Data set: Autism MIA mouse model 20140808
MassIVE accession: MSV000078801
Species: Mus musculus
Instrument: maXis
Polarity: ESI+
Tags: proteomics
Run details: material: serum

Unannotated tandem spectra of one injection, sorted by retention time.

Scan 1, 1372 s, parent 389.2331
389.2322 999
369.3877 129
368.8529 148
366.9018 98
346.9081 94
330.2631 113
329.1330 106
307.9558 94
274.8832 104
264.9427 111
247.0902 96
190.0848 131
154.0284 100
136.9469 102

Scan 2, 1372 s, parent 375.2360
355.8816 844
353.8775 896
353.1783 999
336.8982 758
307.0179 758
298.9054 930
260.9156 964
253.9828 964
252.9476 844
213.8778 844
201.1808 930
131.0546 982
128.0671 723
113.0594 793

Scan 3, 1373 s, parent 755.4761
755.4706 999
753.4505 76
749.3734 99
698.3279 82
696.4271 78
628.2991 147
606.7704 85
577.8859 78
576.7488 85
575.9421 78
478.3257 89
427.9041 117
350.9100 82
184.0739 124

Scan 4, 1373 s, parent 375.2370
375.2387 999
373.1963 157
356.8763 251
355.8965 192
354.8820 248
344.8499 164
323.0718 182
302.8650 189
300.8820 161
243.9899 171
234.8706 238
230.0141 164
192.0501 192
101.0189 171

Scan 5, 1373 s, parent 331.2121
331.2120 999
311.0413 329
290.9049 387
281.9502 329
272.9448 290
269.9211 322
266.9369 297
254.8867 335
241.1192 329
238.8889 303
233.9117 419
189.0472 425
138.9625 303
103.0456 329

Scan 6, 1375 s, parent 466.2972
447.8248 564
441.7942 491
441.2424 999
433.7646 475
431.3288 435
391.3703 588
386.3396 435
380.8445 500
343.8940 411
339.6776 435
333.1928 435
293.8730 419
217.0738 677
117.0606 443

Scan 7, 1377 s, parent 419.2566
419.2592 999
404.8833 326
398.6895 274
397.2007 264
389.2332 269
329.8474 295
318.8643 269
299.9236 259
250.9400 274
244.0984 238
235.0899 269
195.0597 274
177.0406 238
153.0920 274

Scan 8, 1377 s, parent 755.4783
755.4750 999
673.2812 46
640.8461 60
627.2822 53
599.7518 59
588.4206 46
559.7745 55
454.2774 45
448.8435 63
433.2511 55
430.4289 63
421.0662 46
184.0744 61
160.0810 55

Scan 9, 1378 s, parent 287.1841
287.1826 999
266.0051 422
257.0689 532
252.9442 376
243.9493 559
226.9212 403
222.8657 385
220.9404 403
207.8688 458
202.0107 449
201.0622 431
172.9832 440
165.0577 376
132.9619 431

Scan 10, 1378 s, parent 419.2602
419.2590 829
398.2330 285
397.7112 999
397.2072 478
375.1923 321
363.2223 272
328.1955 272
319.8665 291
303.7305 309
275.1138 327
209.0718 272
191.0509 285
163.0355 333
141.0257 363

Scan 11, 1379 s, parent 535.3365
535.3401 999
508.5388 335
496.7785 329
424.5009 305
419.1835 305
416.0871 335
410.8631 341
408.9549 317
380.8564 323
377.2367 353
368.9331 317
195.1127 311
191.1308 305
166.1018 311

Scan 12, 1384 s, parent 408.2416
404.8595 765
350.8540 890
346.9134 859
344.8535 765
328.1740 796
321.1731 780
316.9253 780
312.8534 827
290.9320 749
272.9054 859
251.1796 796
204.1019 859
147.1004 999
109.0260 749

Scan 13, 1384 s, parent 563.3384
563.3432 999
563.3369 899
543.8333 524
541.7625 687
524.0765 537
519.1672 500
444.3559 562
440.2326 587
265.1012 500
188.0915 587
177.1163 662
166.0941 724
160.0761 537
143.1114 587

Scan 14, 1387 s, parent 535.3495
535.3450 999
523.2580 221
520.0154 221
509.3154 194
499.3129 318
444.8302 194
443.5059 256
434.4737 194
431.6929 182
430.9124 182
379.6586 186
244.2107 186
133.0909 240
122.0723 221

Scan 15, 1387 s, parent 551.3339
529.7827 999
529.4669 947
529.2959 877
526.9822 999
520.4009 859
467.9888 807
448.2000 807
352.8611 824
314.2234 841
258.3142 841
189.0447 947
177.1218 841
177.0424 894
102.0690 999

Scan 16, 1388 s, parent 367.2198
367.2216 999
346.8989 208
339.3665 246
336.8766 250
330.9576 233
315.8539 233
315.3911 216
300.8768 208
278.8339 204
258.8930 208
238.1183 262
209.0175 212
203.0619 221
133.1046 221

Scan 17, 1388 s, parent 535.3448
535.3462 999
532.3533 238
515.2200 213
502.5260 221
473.1173 230
460.9265 234
350.9289 230
345.1900 293
329.3353 255
265.0983 238
238.1520 208
232.1271 213
194.0976 208
133.0909 268

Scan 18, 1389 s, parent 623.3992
623.3950 999
574.7355 44
563.3353 58
561.7764 47
537.3379 44
490.0253 48
453.2698 53
397.7137 45
368.8874 44
367.1631 44
342.9105 48
319.0422 43
265.1013 53
132.9899 44

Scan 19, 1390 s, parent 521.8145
521.8187 561
519.3104 475
516.5339 244
510.8914 202
509.9973 194
507.4975 244
499.5303 215
498.4856 999
442.1833 293
419.1552 223
382.1692 235
332.8629 202
199.1357 248
121.0243 219

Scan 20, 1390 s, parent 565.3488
565.3489 578
563.3429 999
546.7309 358
534.3257 591
533.9048 371
532.2475 308
528.4833 327
520.7862 327
456.5311 339
431.7794 515
372.8853 327
352.8273 320
221.8341 339
188.1079 320

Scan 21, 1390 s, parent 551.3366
551.3433 999
549.2892 684
548.4200 393
529.8119 511
529.3476 409
528.0082 425
501.7682 378
499.0104 519
483.1827 385
480.9953 409
448.8103 472
409.7798 433
177.0476 401
163.0687 472

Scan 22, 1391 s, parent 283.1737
283.1702 681
260.9138 833
250.9151 999
242.9227 802
240.0582 742
239.9535 893
236.8863 712
234.9560 727
207.9293 802
194.0809 757
193.0738 666
185.8946 787
180.0233 666
163.1500 727

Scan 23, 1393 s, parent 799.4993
793.0377 214
773.8476 857
737.4678 737
734.6680 571
724.6881 880
721.6616 309
717.7247 262
710.8267 262
680.3744 381
630.7341 999
629.9702 928
476.0758 405
280.3133 428
184.0745 666

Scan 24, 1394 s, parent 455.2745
455.2732 999
452.0222 406
441.3144 346
416.4933 338
412.8504 376
394.8640 398
388.8535 390
368.9106 315
363.8144 436
315.8469 315
290.9052 376
288.0971 360
177.1059 360
104.0696 338

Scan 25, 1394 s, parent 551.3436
529.2840 745
527.9719 793
526.9866 904
508.9745 745
506.9130 825
492.7675 808
487.5639 808
416.4892 745
364.9151 904
298.1361 920
246.1505 952
241.8796 857
203.0893 999
191.1337 872

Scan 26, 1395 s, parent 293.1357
293.1357 999
291.1154 279
269.9246 257
269.8951 197
267.9289 279
258.9506 251
233.1522 218
227.2901 300
222.0623 300
219.1680 186
218.9119 186
198.9534 251
197.9394 197
147.0779 207

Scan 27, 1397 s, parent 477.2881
477.2835 999
475.2873 480
474.7705 458
474.2853 397
447.1056 389
445.2072 450
438.0241 381
432.0147 465
420.8502 427
369.8694 458
329.8801 503
317.8924 465
283.0664 404
155.0964 381

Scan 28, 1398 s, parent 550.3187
550.3137 999
548.6432 390
529.9835 398
528.9997 398
528.5242 542
526.9890 398
517.4741 432
507.4990 525
470.9783 500
468.3496 381
341.2039 381
224.0935 440
218.7882 474
95.0133 432

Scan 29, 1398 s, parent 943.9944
943.9890 999
863.5952 156
829.2567 122
780.4432 122
764.6587 203
722.2110 128
671.7549 134
668.7125 140
660.6793 228
621.3005 137
408.1950 162
254.1125 181
143.1304 165
135.1309 125

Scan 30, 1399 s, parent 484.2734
484.2674 999
467.9235 407
455.7875 369
437.9532 338
418.8984 338
404.1155 338
396.2554 407
395.8637 361
357.8835 384
291.9808 407
266.0311 430
206.9067 346
191.1252 346
133.0815 338

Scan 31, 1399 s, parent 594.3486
594.3452 999
586.8300 315
581.0256 383
569.2945 308
513.3253 363
503.3681 472
479.7790 335
469.8654 301
417.2396 308
199.2561 301
189.1647 301
159.1465 301
145.0183 335
143.0923 465

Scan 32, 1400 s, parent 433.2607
433.2654 999
427.6902 260
414.8527 289
409.3692 266
388.2299 341
385.8397 341
384.1698 260
380.2047 237
378.3189 231
318.1407 329
317.8322 266
269.1181 289
204.0736 248
133.0831 358

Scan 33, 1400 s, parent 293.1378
293.1389 999
276.8946 217
271.9045 342
271.1017 230
259.9497 412
257.9147 280
234.9472 265
221.8904 245
216.0761 342
214.9143 293
211.0750 217
197.0227 251
164.0070 210
148.9818 293

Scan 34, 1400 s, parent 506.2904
506.2900 999
504.1540 591
488.3233 505
434.2164 537
426.8353 784
420.1205 623
395.8323 526
381.1591 537
360.3481 569
295.9425 548
289.0629 634
285.1646 516
183.1341 526
165.0962 677

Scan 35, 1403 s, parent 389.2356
387.1805 590
368.8917 614
364.9062 999
353.9448 638
350.3812 578
342.0603 626
330.3968 650
310.9220 590
306.8959 734
302.7196 578
299.3387 867
293.1332 662
290.9048 602
261.1115 614

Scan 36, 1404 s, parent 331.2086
331.2055 999
329.2342 244
297.9060 328
288.9582 288
269.9195 348
262.9689 244
259.1169 249
246.8653 229
229.0562 268
226.9544 278
226.1074 373
181.0948 273
131.0433 278
110.9739 249

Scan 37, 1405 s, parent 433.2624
431.2616 999
402.2434 609
400.8130 646
387.8540 597
384.9459 585
362.1964 890
355.8629 731
313.1033 634
283.9270 560
223.9568 536
210.0997 743
201.1583 707
198.1268 573
124.0243 719

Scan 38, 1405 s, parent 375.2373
373.2617 593
373.2156 836
354.8917 999
336.9276 511
308.8884 593
304.9089 651
295.0676 534
292.9571 581
290.9101 523
261.9510 778
221.9230 604
212.8874 662
178.1128 639
161.0689 662

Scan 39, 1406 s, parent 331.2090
331.2092 999
307.8201 301
305.9461 256
270.1665 269
260.9287 295
260.1424 237
251.9116 384
247.8913 269
212.9601 243
210.8817 352
208.9428 263
189.9590 295
183.0294 230
130.0710 269

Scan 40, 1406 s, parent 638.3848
638.3783 999
636.2999 247
576.5824 271
569.7558 259
548.3413 271
542.8839 247
518.9414 265
507.3429 240
465.1412 259
439.4283 364
417.6547 278
410.8233 278
247.1342 296
130.0846 278

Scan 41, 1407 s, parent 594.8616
594.8638 929
593.3441 999
572.2932 517
559.7850 670
559.3052 517
449.2700 658
444.7506 482
442.9785 553
427.5139 564
418.8788 482
260.1071 588
208.0700 623
202.1185 599
147.1093 588

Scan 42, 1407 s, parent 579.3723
579.3702 999
577.3226 146
561.0747 146
555.8494 135
540.8193 127
515.4954 138
509.4276 158
489.1193 146
466.3255 132
417.3092 129
403.8963 135
216.1055 127
144.0790 172
107.0687 135

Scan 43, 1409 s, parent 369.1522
369.1512 999
367.2213 294
358.9117 294
350.9773 268
350.1470 263
347.1878 242
309.1261 273
306.1651 300
294.9276 252
273.8557 289
271.1019 268
231.0860 247
194.9101 237
72.9890 237

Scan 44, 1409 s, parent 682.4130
682.4041 999
645.8300 595
644.7188 483
575.8041 505
535.2705 707
511.8898 460
511.7774 539
509.3960 853
497.7899 471
439.8951 640
293.0695 528
280.2168 483
275.1175 606
161.0614 584

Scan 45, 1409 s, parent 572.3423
572.3469 999
562.2574 200
559.9730 178
551.9883 172
539.4882 165
513.9299 222
513.2855 159
507.2575 159
493.1558 197
402.4868 200
396.8618 178
392.8158 262
336.1725 159
109.0780 178

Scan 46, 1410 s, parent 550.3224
548.7416 782
534.1210 797
527.4920 695
526.2505 680
525.2748 810
483.7863 695
478.2868 984
439.7908 695
404.8318 782
388.8259 797
351.0034 797
256.1360 999
182.1238 724
117.9596 782

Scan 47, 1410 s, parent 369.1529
369.1519 999
367.2178 273
354.8694 254
335.1376 186
314.1913 193
301.0509 157
241.0708 209
225.8562 190
202.9473 167
196.0943 196
189.0363 167
175.0766 202
168.0912 161
154.9354 186

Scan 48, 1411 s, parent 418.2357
418.2309 999
407.2275 327
394.9860 297
377.2018 333
371.0366 285
370.8815 279
368.8803 297
356.8386 315
320.9059 279
289.1338 321
248.0569 333
233.1580 327
161.0638 315
133.0884 381

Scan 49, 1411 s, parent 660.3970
660.3972 999
636.8307 440
575.2549 406
565.1745 364
562.8181 381
540.8464 398
513.3074 390
512.8255 406
467.4550 423
438.9485 415
389.8692 398
355.2215 457
305.1288 415
281.1993 356

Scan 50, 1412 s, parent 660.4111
660.4074 999
609.6977 561
602.3365 617
578.8324 617
567.0052 651
542.2344 561
536.8397 460
529.3059 561
457.1980 471
428.8174 483
308.2034 572
249.1133 584
133.0883 505
117.0864 584

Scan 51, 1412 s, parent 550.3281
550.3254 999
547.3321 204
540.0095 174
537.4941 189
535.8404 212
518.9993 162
513.2938 189
507.5211 262
489.2989 174
484.8096 174
481.2697 193
448.2751 197
429.8186 170
341.3837 170

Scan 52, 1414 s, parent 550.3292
550.3328 999
526.9991 276
521.3081 251
519.5209 236
507.5126 221
457.8193 236
440.9214 216
427.0079 216
359.8690 256
350.8467 216
273.1848 226
220.1374 211
177.0449 236
133.0851 381

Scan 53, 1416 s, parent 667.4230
667.4177 999
665.4026 765
663.8732 405
657.8924 369
646.3556 549
589.9804 513
588.2863 405
585.5164 378
545.2072 351
534.7462 387
522.2758 459
195.1100 405
139.1173 387
133.0885 603

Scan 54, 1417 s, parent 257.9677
252.9470 449
243.1528 561
234.9418 399
216.9305 432
214.2561 393
198.9263 494
181.9736 303
175.1023 915
172.9756 348
157.0864 999
127.0341 292
124.9739 309
119.0050 455
111.0773 303

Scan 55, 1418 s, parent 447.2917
447.2978 999
417.4268 623
409.2325 740
408.1994 646
398.8725 670
394.1883 764
387.2433 599
369.8810 717
338.1952 635
319.1524 764
317.1237 635
305.8345 752
225.1128 588
184.0744 623

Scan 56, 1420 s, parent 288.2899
288.2870 999
286.1628 280
255.7669 240
250.1094 203
244.9428 181
240.8754 199
229.1524 185
226.9693 181
171.0301 230
163.1830 185
163.1398 194
161.0108 194
157.0440 217
132.9669 203

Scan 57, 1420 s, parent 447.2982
390.8672 707
389.2060 722
388.8453 768
369.3840 768
367.0183 738
311.8800 722
310.3788 768
309.8676 753
232.9213 707
226.1104 999
213.8720 784
191.1275 860
159.0313 784
109.0738 876

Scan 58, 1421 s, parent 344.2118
344.2141 999
326.3899 400
322.0397 444
317.1696 414
317.1197 437
311.7992 400
233.8539 400
215.9036 437
215.1249 437
213.0516 703
198.9813 400
195.0238 688
174.0861 400
149.1687 437

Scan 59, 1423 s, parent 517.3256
503.2431 394
502.8060 408
498.4976 999
490.7998 438
487.2907 408
485.8170 408
484.7832 430
437.3000 401
265.8851 569
261.1081 430
225.1096 423
191.1334 401
177.1196 401
133.0837 642

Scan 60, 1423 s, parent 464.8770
463.2749 489
462.7861 453
462.2691 999
453.2608 367
420.9152 388
407.1544 453
392.8310 431
385.8394 359
378.1754 359
359.8573 367
352.8754 402
299.8961 359
290.8979 367
215.1270 359
